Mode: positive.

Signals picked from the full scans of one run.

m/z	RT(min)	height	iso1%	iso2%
305.149	5.05	1.7e2	-	-
178.034	5.05	1.3e2	-	-
114.037	5.05	8.4e1	-	-
573.269	5.07	3.2e2	42	-
177.054	5.07	1.1e2	-	-
561.215	5.08	3.2e2	31	-
545.218	5.08	9.5e1	-	-
111.018	5.08	7.2e1	-	-
355.115	5.10	4.5e2	22	-
540.238	5.10	9.1e1	-	-
579.170	5.10	6.3e1	-	-
563.069	5.12	1.5e2	-	-
524.173	5.12	9.8e1	-	-
421.158	5.14	2.8e2	23	-
617.126	5.14	1.4e2	-	-
212.091	5.14	1.2e2	-	-
559.199	5.15	5.6e2	29	-
335.058	5.15	3.1e2	-	-
615.120	5.15	2.7e2	-	-
207.137	5.15	2.6e2	-	-
408.989	5.15	2.3e2	-	-
191.144	5.15	1.3e2	-	-
317.049	5.15	1.2e2	-	-
410.984	5.15	1.0e2	-	-
542.193	5.15	9.8e1	-	-
231.050	5.15	7.7e1	-	-
765.328	5.15	7.2e1	50	-
133.102	5.15	6.0e1	-	-
137.060	5.19	7.0e1	-	-
522.212	5.20	6.1e1	-	-
729.271	5.24	2.1e2	-	-
651.260	5.24	1.9e2	44	18
635.267	5.24	1.1e2	-	-
589.261	5.25	2.9e2	39	-
765.317	5.25	6.4e1	-	-
664.298	5.25	6.2e1	-	-
539.231	5.27	1.4e2	34	-
603.281	5.29	1.7e2	-	-
207.065	5.29	1.0e2	-	-
794.333	5.29	7.0e1	-	-
308.090	5.29	6.0e1	-	-
617.263	5.31	7.8e1	-	-
140.952	5.31	6.7e1	-	-
481.193	5.32	1.3e2	-	-
487.121	5.34	3.4e2	31	-
543.204	5.34	1.9e2	-	-
335.058	5.34	1.8e2	-	-
481.189	5.34	1.6e2	36	-
526.259	5.34	1.4e2	-	-
537.108	5.34	9.6e1	-	-
317.046	5.34	8.3e1	-	-
615.128	5.34	7.7e1	-	-
231.051	5.34	7.4e1	-	-
385.126	5.34	6.8e1	-	-
209.153	5.36	2.4e2	-	-
191.143	5.36	2.1e2	-	-
561.212	5.36	1.2e2	-	-
408.986	5.36	1.1e2	-	-
619.132	5.36	1.0e2	-	-
633.257	5.36	1.0e2	-	-
463.176	5.36	6.0e1	27	-
388.154	5.37	9.0e1	-	-
578.237	5.37	8.6e1	-	-
839.329	5.37	8.0e1	52	37
665.279	5.39	3.0e2	48	-
729.274	5.39	8.4e1	-	-
141.959	5.39	7.5e1	-	-
615.120	5.42	2.7e2	31	52
541.189	5.44	3.7e2	-	-
575.171	5.44	1.7e2	-	-
612.116	5.44	8.6e1	-	-
465.093	5.46	3.8e2	-	-
651.266	5.48	8.5e1	45	-
633.258	5.58	1.6e2	31	-
487.123	5.58	7.4e1	-	-
186.963	5.58	7.3e1	-	-
634.245	5.58	6.7e1	-	-
681.271	5.59	1.5e2	-	-
457.203	5.63	2.3e2	25	-
145.956	5.65	5.9e1	-	-
500.204	5.70	8.3e1	-	-
111.018	5.71	1.1e2	-	-
480.208	5.73	1.3e2	-	-
330.096	5.73	1.1e2	-	-
653.278	5.73	7.0e1	-	-
603.279	5.75	1.1e4	31	9
777.333	5.75	7.2e2	45	13
481.216	5.75	4.6e2	49	17
637.283	5.75	3.1e2	-	-
341.148	5.75	1.4e2	-	-
619.270	5.75	1.4e2	35	-
1206.557	5.75	1.2e2	-	-
617.259	5.75	9.5e1	-	-
669.264	5.75	9.3e1	-	-
328.593	5.75	9.0e1	-	-
703.207	5.75	7.8e1	61	-
607.289	5.75	7.5e1	-	-
661.210	5.75	7.1e1	-	-
649.283	5.76	1.2e3	41	-
665.279	5.76	5.4e2	37	-
